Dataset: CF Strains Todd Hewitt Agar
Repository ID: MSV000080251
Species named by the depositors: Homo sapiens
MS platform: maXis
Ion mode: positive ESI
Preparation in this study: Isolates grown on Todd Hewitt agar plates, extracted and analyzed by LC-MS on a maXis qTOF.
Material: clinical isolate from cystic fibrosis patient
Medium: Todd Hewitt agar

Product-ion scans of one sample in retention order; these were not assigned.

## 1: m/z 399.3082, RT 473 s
77.0409 10; 97.1006 9; 105.0739 8; 130.1045 9; 131.0063 6; 132.0025 10
142.9506 7; 146.1268 12; 151.0042 15; 157.0858 7; 164.9275 11; 176.9807 9
188.1014 8; 190.0147 12; 190.9585 6; 198.8987 8; 218.9344 11; 228.1116 11
230.2363 9; 233.1562 7; 238.1302 7; 240.1653 11; 246.8658 10; 283.2611 7
296.3022 5; 296.3330 8; 329.8496 8; 355.2130 7; 364.2960 8; 367.1815 8
382.1799 5; 399.3072 100

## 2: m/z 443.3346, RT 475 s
121.0635 11; 136.0737 9; 147.9999 7; 188.9775 10; 242.1966 6; 250.9522 6
254.8343 5; 259.0884 5; 260.1133 5; 292.9105 7; 295.1876 8; 340.3122 9
341.3276 7; 369.0273 5; 370.0705 5; 384.9518 5; 399.2639 4; 440.6909 4
443.3317 100

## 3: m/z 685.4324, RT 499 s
88.0429 11; 117.0917 12; 133.0853 12; 137.0633 10; 141.0318 8; 183.1531 12
194.9985 9; 195.1040 7; 196.8656 11; 215.1650 10; 226.8882 10; 237.2260 12
242.9304 8; 243.0016 9; 279.1141 8; 280.9371 9; 281.9977 8; 295.1910 7
351.2525 14; 353.2666 100; 354.2132 14; 354.2697 41; 354.3055 10; 355.2626 7
356.2814 8; 359.2255 9; 376.9166 10; 379.3558 15; 412.9561 8; 504.2066 10
520.2727 8; 543.3951 8; 563.5087 7; 591.1601 11; 683.4103 8; 685.4261 57

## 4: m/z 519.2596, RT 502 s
113.0804 9; 162.0451 8; 170.9893 9; 177.0917 6; 209.0219 8; 251.0515 9
254.1684 9; 257.1466 7; 264.8056 7; 264.8962 9; 266.9092 6; 275.1694 9
284.0176 8; 307.1303 7; 323.2041 8; 329.1207 9; 354.9170 10; 363.1697 8
364.1740 6; 367.4518 9; 372.2421 7; 403.0983 11; 408.1670 9; 420.0885 11
420.2328 8; 433.1865 9; 468.1650 9; 468.8147 7; 471.3706 11; 474.3490 9
516.3309 8; 516.3942 8; 517.2935 7; 517.3433 8; 517.4608 8; 519.2607 100

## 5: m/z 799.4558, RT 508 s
123.1172 15; 136.0806 10; 138.9034 36; 224.1626 13; 234.0281 11; 242.2802 10
293.0874 9; 304.0860 10; 353.2684 100; 354.2690 18; 355.2726 11; 356.2701 10
365.0588 18; 377.0941 10; 382.8912 16; 395.2107 12; 413.2874 10; 463.9035 9
465.2060 15; 465.3550 40; 466.1669 10; 466.2957 9; 466.3618 20; 467.1976 9
467.3628 13; 469.3269 9; 471.2583 12; 515.3195 10; 549.4779 10; 565.5112 11
613.4181 10; 683.3895 9; 685.4229 9; 685.5530 12; 743.2657 11; 750.3340 11

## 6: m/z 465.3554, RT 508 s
87.0405 3; 100.1090 3; 107.9689 2; 128.1124 3; 149.9777 3; 167.9849 3
184.1718 3; 184.9549 3; 187.9817 2; 192.2272 2; 206.9408 3; 211.9206 2
218.2674 2; 247.1941 2; 250.9589 2; 300.2025 2; 308.9869 2; 311.2939 2
329.3303 2; 332.8027 3; 346.1304 2; 349.2998 3; 353.2275 13; 354.2303 3
360.4252 2; 364.2470 2; 368.3562 8; 375.1863 2; 385.2606 3; 410.0654 2
442.4126 2; 443.1949 2; 453.3973 3; 463.3435 4; 465.3559 100

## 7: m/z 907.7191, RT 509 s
103.0219 5; 147.0802 5; 160.8354 3; 174.0864 3; 176.0697 4; 203.1237 5
257.1055 4; 272.9977 3; 296.0118 3; 313.2436 4; 315.7925 3; 335.3752 3
353.2708 5; 359.7500 3; 361.8494 4; 363.6857 3; 378.9771 3; 384.7223 5
453.9096 3; 455.3126 3; 465.3545 100; 466.2994 5; 466.3594 41; 466.4412 6
467.3683 4; 468.3635 6; 468.8498 3; 469.2502 3; 483.0571 3; 495.4124 3
519.2730 10; 520.0695 3; 525.9660 4; 564.1516 4; 577.2162 4; 725.0508 3

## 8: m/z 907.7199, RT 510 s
87.0498 4; 119.9529 5; 124.0877 5; 203.1436 5; 220.9541 4; 221.1669 5
246.1326 5; 282.0616 5; 300.2001 4; 303.1305 4; 319.7580 3; 335.8013 4
353.2700 9; 354.2736 4; 386.9480 4; 397.1344 4; 429.9453 4; 430.6876 4
438.2870 5; 458.9892 5; 462.0863 5; 464.3796 4; 465.3557 100; 465.9789 4
466.3589 41; 467.3700 11; 468.3653 5; 511.3029 5; 519.2692 5; 538.2922 5
577.3159 4; 663.4989 5; 682.8139 6; 744.8287 5; 808.9505 4; 830.0973 4

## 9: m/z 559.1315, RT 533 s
60.9302 13; 87.0460 15; 98.0981 15; 118.0833 10; 132.9841 10; 162.0528 12
163.9105 10; 184.8913 22; 188.8820 12; 210.9203 10; 220.8682 11; 223.0629 11
225.0953 12; 227.0201 11; 227.0458 12; 232.0921 11; 233.1806 10; 244.1528 10
263.1908 11; 268.0006 11; 288.0117 11; 289.0822 11; 290.1851 11; 303.0298 12
314.2715 13; 318.7311 10; 357.0653 12; 358.0662 17; 359.0626 13; 414.2917 13
417.3430 12; 476.2475 13; 515.3108 17; 547.4067 11; 553.8486 13; 559.1324 100

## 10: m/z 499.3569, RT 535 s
162.0578 14; 164.8995 11; 183.1236 6; 184.8872 14; 212.2475 7; 219.0021 8
235.1274 8; 242.8500 12; 250.9461 14; 252.8644 6; 269.2039 18; 277.0591 11
288.8727 13; 295.0615 15; 296.1962 13; 313.1343 8; 319.1750 12; 337.2305 13
338.1657 12; 367.2501 11; 378.1451 10; 383.1989 11; 384.1802 11; 443.2866 11
445.0252 14; 457.2742 10; 461.3341 11; 469.1120 10; 482.9824 6; 490.1386 8
497.2632 11; 497.4981 6; 499.3604 100

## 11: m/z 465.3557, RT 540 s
85.1021 10; 102.0998 8; 145.1002 9; 184.8831 9; 218.1322 10; 232.2769 4
236.2261 10; 257.1213 10; 287.9646 8; 299.0565 6; 327.1979 6; 331.2160 9
353.1891 11; 353.2390 18; 353.2751 7; 368.3635 8; 385.3072 6; 393.3362 6
395.1360 6; 397.3322 5; 408.3079 7; 410.8223 6; 421.1734 7; 423.4611 5
429.2611 5; 445.3441 5; 459.2743 6; 463.3322 9; 465.3545 100

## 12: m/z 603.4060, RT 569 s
87.0405 32; 90.9769 18; 98.0944 15; 132.9888 13; 157.1208 13; 158.9677 13
177.1263 19; 186.9962 12; 189.0570 16; 190.9752 14; 201.1199 13; 203.1293 14
215.1653 12; 224.8896 12; 246.8316 12; 267.2734 17; 284.8091 14; 299.1529 13
307.7022 16; 316.3791 12; 344.1766 14; 363.3293 13; 377.2259 12; 381.3257 15
397.2174 12; 403.2943 15; 426.2967 15; 433.3690 14; 473.3113 15; 504.8994 14
518.9864 12; 549.3295 13; 571.3843 15; 583.9116 12; 601.4208 20; 603.4106 100

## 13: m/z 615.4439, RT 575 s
87.0478 16; 101.0658 9; 154.0830 14; 184.9006 11; 197.0749 8; 218.1408 12
226.0774 11; 232.1646 11; 235.1333 12; 269.8630 9; 283.1472 8; 285.2048 13
313.2959 10; 349.9237 11; 355.0705 8; 368.8211 8; 405.1683 13; 409.7831 9
415.3025 8; 447.3133 9; 447.7128 9; 456.8954 14; 459.2653 9; 481.3102 9
566.8831 11; 566.9824 10; 573.3526 11; 582.5570 14; 595.5110 10; 597.4288 8
602.0195 10; 611.3225 8; 611.8928 8; 612.6552 12; 613.8712 15; 615.4459 100

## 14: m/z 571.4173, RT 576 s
87.0441 15; 134.1214 10; 150.0872 7; 153.0928 8; 155.0965 8; 208.8927 6
216.1257 7; 235.0611 8; 247.9040 5; 266.8250 5; 276.7515 6; 277.0425 6
279.1875 7; 284.2926 5; 285.2420 6; 285.2991 7; 307.2246 6; 312.6737 5
313.3007 7; 319.0436 6; 364.2733 8; 396.9162 5; 398.8751 5; 402.2609 6
437.1845 8; 459.2657 8; 488.0109 5; 509.3266 6; 527.3594 5; 531.1942 6
568.5561 8; 568.9491 6; 569.3095 5; 569.3840 6; 569.4203 6; 571.4166 100

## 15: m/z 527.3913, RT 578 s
97.9073 7; 115.0378 7; 132.8901 6; 153.0926 8; 162.0502 4; 175.0422 8
183.0913 8; 184.8882 6; 202.8969 4; 206.1377 8; 241.1460 9; 243.1164 4
259.1620 8; 259.8345 8; 270.9582 6; 275.1530 6; 282.8195 4; 283.2610 13
327.1617 8; 345.2392 4; 381.3409 4; 391.3474 5; 394.2234 5; 399.1925 5
413.2714 4; 440.2237 5; 484.1984 5; 489.3421 5; 491.4022 6; 524.5211 6
525.2917 6; 525.3409 8; 525.3734 8; 525.4083 5; 525.4548 10; 527.3895 100

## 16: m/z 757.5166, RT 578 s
117.0926 28; 175.1312 86; 184.0714 24; 186.1277 100; 195.0057 100; 205.1058 32
206.1435 33; 215.1489 72; 233.1759 25; 233.9217 24; 244.1685 58; 251.1255 31
263.1100 25; 272.0916 28; 273.1912 24; 331.2351 24; 335.1746 30; 342.8241 27
349.2547 24; 353.2599 26; 389.7759 26; 418.2977 25; 419.3107 33; 470.9866 26
476.3210 36; 487.3279 30; 515.3286 51; 523.3880 25; 566.5123 31; 590.1048 28
604.4071 26; 613.3247 25; 662.2645 32; 715.3351 28; 755.0414 59; 755.5320 36

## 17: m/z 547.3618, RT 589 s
109.0997 10; 138.9154 10; 145.1052 14; 149.0177 9; 152.0469 14; 156.1407 9
157.0837 100; 158.1005 11; 176.0634 12; 184.0639 9; 184.8848 8; 189.0150 27
247.8510 10; 260.1620 8; 262.8623 13; 301.1418 35; 313.1593 8; 357.1344 8
357.2133 12; 413.2647 58; 413.3611 10; 414.2682 28; 415.2750 8; 417.2157 8
487.2854 10; 487.3485 10; 489.2594 10; 489.4265 11; 497.5432 11; 521.4807 9
529.3317 9; 531.5522 9; 545.2422 11; 545.3599 8; 545.3928 15; 547.3643 9

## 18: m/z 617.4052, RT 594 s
80.9489 21; 87.0422 16; 100.1268 20; 157.0883 15; 157.1215 30; 177.1205 18
208.1377 21; 215.1576 23; 217.1174 21; 227.0919 18; 274.2042 15; 276.2026 16
278.8354 15; 292.2510 17; 309.1299 18; 342.7837 14; 376.2648 14; 378.2224 16
401.7386 17; 413.2722 15; 429.2858 16; 449.3297 21; 451.0970 20; 451.2702 14
452.3942 15; 493.3521 15; 514.0569 20; 559.4109 18; 566.9780 21; 570.4767 14
571.3981 19; 585.8630 15; 615.4307 27; 615.4947 17; 615.5776 32; 617.4072 100

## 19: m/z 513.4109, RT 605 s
59.9965 7; 102.0616 5; 109.8984 8; 115.0741 6; 133.0873 8; 212.0940 5
246.2508 7; 256.2638 25; 257.2662 12; 258.1709 5; 274.0461 7; 274.2748 7
275.8096 5; 283.1974 7; 283.2639 16; 284.2623 5; 343.8112 5; 345.1727 5
361.7922 5; 363.6663 9; 372.1566 6; 385.8143 5; 391.1508 5; 402.2248 6
408.7753 7; 412.6736 6; 418.4645 6; 438.0326 6; 469.3088 6; 469.4175 5
480.3557 6; 495.3055 5; 498.3807 7; 510.3317 6; 511.3840 14; 513.4118 100

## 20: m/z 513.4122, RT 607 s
102.0916 6; 133.0895 6; 134.1028 6; 184.8843 4; 190.8705 7; 209.0764 4
228.2400 6; 255.2311 4; 255.2819 5; 256.2652 6; 256.3001 7; 257.2645 14
265.0644 5; 268.2098 5; 283.2640 6; 289.2881 5; 292.7200 4; 301.2500 6
305.7799 4; 310.8131 5; 318.7961 8; 325.8038 4; 346.7810 6; 364.1667 4
372.1648 5; 381.3213 5; 389.7012 5; 426.7941 4; 455.2481 4; 458.9756 4
472.0871 4; 479.4671 5; 489.8037 5; 509.3933 5; 511.3966 6; 513.4084 100

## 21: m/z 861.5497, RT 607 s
117.0959 13; 175.1368 7; 214.2271 7; 219.1730 8; 267.1203 7; 312.7296 7
323.1897 9; 360.1830 8; 401.3241 7; 415.1746 100; 416.1757 23; 464.6530 7
471.2365 91; 472.2393 31; 472.3161 7; 527.3006 76; 528.3039 32; 529.3021 12
563.2268 21; 564.2245 8; 581.2367 32; 581.3292 7; 582.2402 15; 583.3560 14
584.3751 8; 619.2896 15; 620.2968 9; 637.3016 25; 638.3001 7; 675.3466 23
676.3539 13; 693.3585 10; 731.4096 25; 732.4175 13; 844.6957 7; 861.5566 12

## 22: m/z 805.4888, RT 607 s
61.9570 14; 117.0852 12; 118.0962 13; 149.0745 15; 191.9046 13; 233.1773 11
243.1535 14; 267.1138 18; 308.8222 13; 326.6656 11; 414.7274 15; 415.1726 100
416.1786 20; 471.2392 62; 472.2421 40; 473.2437 12; 491.3844 11; 527.2968 43
528.3029 22; 529.3040 13; 551.4974 11; 563.2254 26; 581.2402 25; 583.3610 16
603.4005 11; 619.2854 35; 623.6619 11; 637.3351 12; 661.4817 11; 679.4507 11
690.3868 13; 731.4149 11; 732.3991 11; 733.4151 18; 770.5004 13; 803.5885 15

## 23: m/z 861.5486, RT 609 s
107.0535 13; 203.1091 15; 217.0733 11; 219.1695 11; 220.1831 12; 231.1025 11
267.1202 12; 268.8156 12; 284.8221 12; 305.0989 11; 400.7255 12; 415.1765 100
416.1776 31; 444.7144 12; 471.2351 66; 490.7587 13; 527.2980 52; 528.3129 18
529.3110 12; 563.2242 45; 581.2330 46; 582.2457 17; 583.3563 27; 619.2833 21
620.2946 12; 637.2980 21; 641.4201 19; 675.1100 13; 675.3479 29; 676.3522 17
731.4207 12; 732.4145 14; 843.5648 12; 858.5370 15; 859.5445 14; 861.5539 14

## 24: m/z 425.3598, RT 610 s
87.0477 6; 138.8729 4; 139.0768 3; 169.1201 6; 213.0096 6; 219.9147 4
241.0254 5; 244.2240 4; 267.0812 4; 331.3023 4; 342.1322 5; 365.8952 3
414.0838 2; 419.7420 4; 423.4155 4; 425.3588 100

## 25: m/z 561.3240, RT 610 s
128.9573 14; 133.0000 9; 164.0783 12; 184.8930 14; 199.1257 15; 247.1624 12
267.0618 10; 271.0431 12; 277.0753 11; 282.2814 11; 284.8221 9; 353.1176 9
407.2195 12; 428.1862 12; 428.3507 11; 431.2645 12; 433.3186 11; 441.3044 12
442.1901 14; 457.2735 12; 459.2906 10; 471.2365 9; 504.1261 13; 507.3270 13
515.3160 16; 516.3149 10; 545.3940 17; 549.2355 9; 551.7681 10; 558.4553 15
559.1519 14; 559.3787 100; 559.4421 18; 559.5182 48; 559.6032 13; 561.3206 74

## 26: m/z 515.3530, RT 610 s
107.9646 10; 131.8266 15; 175.0315 17; 190.9199 16; 229.1003 13; 230.1124 11
234.0858 10; 251.8757 15; 256.2631 15; 257.2676 15; 257.3123 17; 262.8520 10
271.2493 10; 274.2698 10; 282.7960 12; 283.2635 40; 284.2711 11; 290.1645 12
290.2999 13; 336.7958 14; 345.1873 10; 347.3587 8; 404.1644 10; 408.7804 13
412.3180 15; 426.7969 10; 427.2816 11; 444.7941 8; 469.3153 18; 471.3660 11
477.3625 10; 512.5115 13; 513.3086 10; 513.4100 100; 513.4915 11; 515.3574 52

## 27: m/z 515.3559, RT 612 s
86.0934 10; 118.0876 9; 173.8685 11; 176.0325 8; 181.9585 12; 190.9063 9
217.1555 9; 223.9990 9; 242.8450 8; 256.2659 16; 257.2614 12; 273.0795 9
282.1146 9; 283.2610 24; 298.0362 9; 321.3129 8; 336.8070 7; 343.8703 7
405.1805 7; 407.2399 11; 408.7921 11; 426.8014 9; 455.7957 7; 469.3487 9
471.2866 10; 472.0356 7; 488.2302 6; 497.3871 7; 509.8828 9; 512.3411 7
512.5004 10; 513.0298 8; 513.3225 6; 513.4078 52; 513.5073 20; 515.3538 100

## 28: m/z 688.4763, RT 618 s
117.0873 16; 129.1266 12; 162.9039 12; 188.1448 13; 190.9085 13; 195.0018 38
233.0831 13; 236.9857 12; 244.1463 15; 251.0938 17; 252.1060 14; 264.1750 16
286.1790 11; 308.1470 56; 331.2660 16; 342.2130 16; 384.2848 12; 398.3823 13
400.2413 15; 416.2547 13; 433.2771 13; 445.9686 12; 453.1677 13; 517.4874 14
520.0184 12; 574.3435 12; 580.3707 13; 628.4547 36; 628.5412 11; 645.0651 12
668.4889 17; 685.4368 35; 686.1148 12; 686.4510 55; 686.7919 13; 688.4764 100

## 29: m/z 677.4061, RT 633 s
106.9693 8; 162.0477 10; 172.0307 11; 259.7257 9; 265.2006 16; 268.8192 12
282.0747 9; 282.9735 9; 284.8185 15; 303.0160 12; 313.9439 10; 331.2014 11
339.1608 9; 355.2880 10; 361.2557 12; 363.1738 9; 391.2552 9; 415.3717 10
480.2950 11; 507.0366 11; 509.2906 9; 509.3445 10; 509.4252 13; 551.3346 10
571.8926 10; 586.6237 9; 589.3713 10; 616.3318 10; 617.5020 12; 637.0182 9
639.0367 10; 652.9716 12; 674.4344 9; 675.4282 21; 675.7825 10; 677.4053 100

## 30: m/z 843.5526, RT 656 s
87.0437 64; 88.0447 36; 145.0904 25; 166.1066 28; 175.1335 27; 197.1139 25
200.1225 48; 226.9719 24; 249.2199 23; 261.1948 35; 287.1805 37; 314.2092 25
316.1864 24; 319.2068 27; 320.2053 32; 339.0249 23; 357.8551 29; 370.8891 25
378.7827 26; 404.8401 25; 472.2943 26; 546.6481 28; 553.3851 75; 554.3954 29
625.3756 28; 625.8181 25; 677.0587 25; 757.4778 25; 792.3608 26; 797.9440 30
807.0500 25; 839.1176 30; 841.0837 58; 841.5706 55; 841.6048 62; 843.5516 100

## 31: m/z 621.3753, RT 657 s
88.1175 12; 105.0025 9; 137.8347 11; 161.0192 8; 218.1700 9; 251.9419 7
256.1846 8; 263.2002 8; 269.1449 8; 276.0603 8; 283.0333 10; 300.8843 9
313.1805 100; 313.2535 9; 314.1876 43; 315.1966 7; 316.1912 9; 320.9563 7
327.1039 10; 340.3658 8; 346.2110 9; 351.9456 9; 476.9846 9; 553.3101 9
553.3888 59; 554.0117 7; 554.3864 10; 560.5205 7; 573.3713 7; 573.4713 9
573.5998 8; 585.4150 8; 588.3912 10; 619.2986 8; 619.3630 44; 619.4456 12

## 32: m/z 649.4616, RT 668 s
109.1098 12; 115.0847 19; 138.0658 12; 140.0655 14; 149.0658 14; 162.0536 15
162.9953 12; 176.0599 12; 178.0664 12; 185.0816 22; 186.0863 13; 193.0573 12
200.9983 12; 213.0778 12; 214.0728 16; 226.9441 12; 284.8086 13; 286.1461 20
287.1483 13; 325.2944 14; 330.2213 12; 350.1578 12; 371.1572 14; 390.2782 12
475.3016 13; 477.3364 12; 484.9935 13; 535.3083 13; 536.3125 13; 537.3342 13
538.3371 12; 591.3557 12; 646.4272 15; 647.4366 81; 647.6377 16; 649.4656 100

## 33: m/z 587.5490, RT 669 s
118.9706 6; 134.0176 6; 157.1233 7; 176.0641 7; 193.0436 6; 200.9420 7
215.1504 10; 216.9217 9; 218.9211 6; 226.9573 6; 241.1273 7; 244.9796 6
251.0057 5; 288.6833 8; 292.0877 6; 300.8017 8; 323.1683 8; 370.8242 6
372.2343 6; 404.0527 5; 428.1904 9; 449.0050 7; 451.8909 8; 475.8134 6
478.7274 6; 488.1597 6; 491.9927 7; 496.3278 8; 496.4696 6; 517.3748 5
519.2446 6; 519.2892 6; 531.0974 5; 580.7015 8; 585.4366 8; 587.5483 100

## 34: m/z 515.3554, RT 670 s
57.9857 13; 80.9488 12; 107.9708 11; 158.9639 10; 160.1124 10; 162.0121 10
175.0320 17; 176.0656 17; 216.8450 14; 228.2283 10; 229.1996 10; 242.8427 12
251.1254 12; 256.2630 14; 256.3085 11; 257.2701 11; 271.1348 11; 273.2634 10
274.2764 16; 276.3313 12; 283.2651 31; 285.8205 12; 310.8377 15; 311.1146 10
318.7983 18; 336.7959 11; 336.9236 11; 400.6673 12; 420.2107 11; 431.1985 13
471.2887 11; 512.5272 17; 513.3341 10; 513.4220 11; 513.5067 24; 515.3514 100

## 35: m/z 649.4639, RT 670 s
80.9507 10; 103.0582 10; 121.0702 12; 162.0579 10; 176.0679 19; 186.9908 9
190.9065 11; 195.0654 10; 207.1410 17; 211.0624 9; 213.0768 28; 217.1234 12
226.9603 14; 227.1101 13; 244.0505 9; 245.1168 9; 255.1203 12; 268.9954 9
286.1358 9; 295.1743 9; 295.9090 13; 299.2113 12; 314.0990 10; 342.8698 12
353.2415 11; 412.3711 10; 423.2076 13; 477.3164 26; 537.3401 13; 538.3394 10
589.4543 16; 592.3578 11; 646.4590 11; 646.9240 17; 647.4423 75; 649.4677 100

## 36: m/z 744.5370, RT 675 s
149.0976 16; 164.0047 14; 170.0964 13; 176.0775 13; 194.1613 13; 207.1324 24
223.8861 13; 226.9573 19; 270.9748 19; 290.1480 12; 291.1443 12; 305.1683 12
308.1482 48; 313.0567 12; 371.2303 15; 380.4334 17; 383.2458 13; 416.9575 11
461.9109 12; 476.0482 12; 495.0405 12; 527.2659 19; 553.3671 13; 572.3859 16
584.3151 13; 630.3878 12; 674.9924 14; 678.9284 11; 684.5245 13; 685.5023 13
688.5009 14; 701.4136 12; 702.2530 14; 742.0044 11; 742.5319 22; 744.5354 100

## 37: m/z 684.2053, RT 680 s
135.0095 13; 149.0422 24; 167.0592 14; 175.0295 12; 176.0647 16; 207.0311 19
221.0848 73; 221.2620 12; 223.0896 13; 225.0432 48; 226.0419 19; 226.9519 14
227.0374 20; 239.0970 21; 240.1076 16; 280.1507 14; 281.0481 17; 281.7450 12
287.0090 12; 299.0603 42; 341.0220 21; 343.0167 14; 355.0713 100; 356.0737 24
357.0774 12; 359.0279 36; 360.0316 20; 400.9891 15; 429.0883 48; 430.0906 19
477.9597 14; 539.3499 12; 542.5124 14; 622.6866 14; 681.3304 13; 681.5519 16

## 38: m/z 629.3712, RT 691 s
119.9545 12; 157.0828 14; 164.9192 9; 176.0635 9; 178.0315 12; 194.1716 10
195.0035 10; 218.9224 10; 230.0635 9; 238.9153 10; 265.1931 9; 266.8207 11
269.9993 10; 286.9960 11; 290.9600 9; 298.0351 13; 310.0311 12; 310.9173 10
312.0400 10; 333.0405 14; 339.1521 10; 343.1395 15; 362.2146 12; 371.1639 12
409.7576 9; 418.9308 9; 419.9486 9; 427.0956 9; 457.3105 20; 458.1909 12
496.2643 14; 565.4197 9; 570.3226 10; 586.4240 9; 625.2994 10; 629.3683 100

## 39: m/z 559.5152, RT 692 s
90.9784 5; 101.0695 6; 110.0731 5; 132.9836 5; 135.0017 6; 158.9647 8
174.0174 5; 175.0234 6; 176.0636 5; 184.8909 6; 216.9263 5; 226.1066 6
226.9534 8; 266.9928 6; 272.9636 6; 278.0747 5; 287.1005 6; 294.9409 5
298.9831 6; 309.0239 5; 322.9958 5; 325.9608 5; 337.1672 5; 352.7955 5
365.0197 6; 370.8002 7; 377.1509 5; 413.2458 5; 427.2600 5; 449.2884 10
457.2809 6; 513.3748 5; 516.3100 7; 516.3879 5; 557.5251 6; 559.5173 100

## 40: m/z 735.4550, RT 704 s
99.0793 15; 101.0579 11; 115.0699 18; 163.1199 14; 185.0737 10; 210.1505 9
231.1572 12; 267.1238 17; 288.1703 9; 289.1937 13; 356.2179 15; 375.2938 9
395.0486 13; 397.1656 9; 438.3823 8; 462.9409 12; 508.2368 15; 525.0404 15
537.9873 9; 556.8234 7; 569.2382 12; 569.3283 7; 575.4540 9; 590.4528 8
594.1248 6; 619.3616 7; 683.4783 12; 692.0386 10; 711.5178 19; 724.0495 7
732.3428 9; 732.4241 20; 732.5923 9; 733.4748 8; 733.5394 12; 735.4537 100
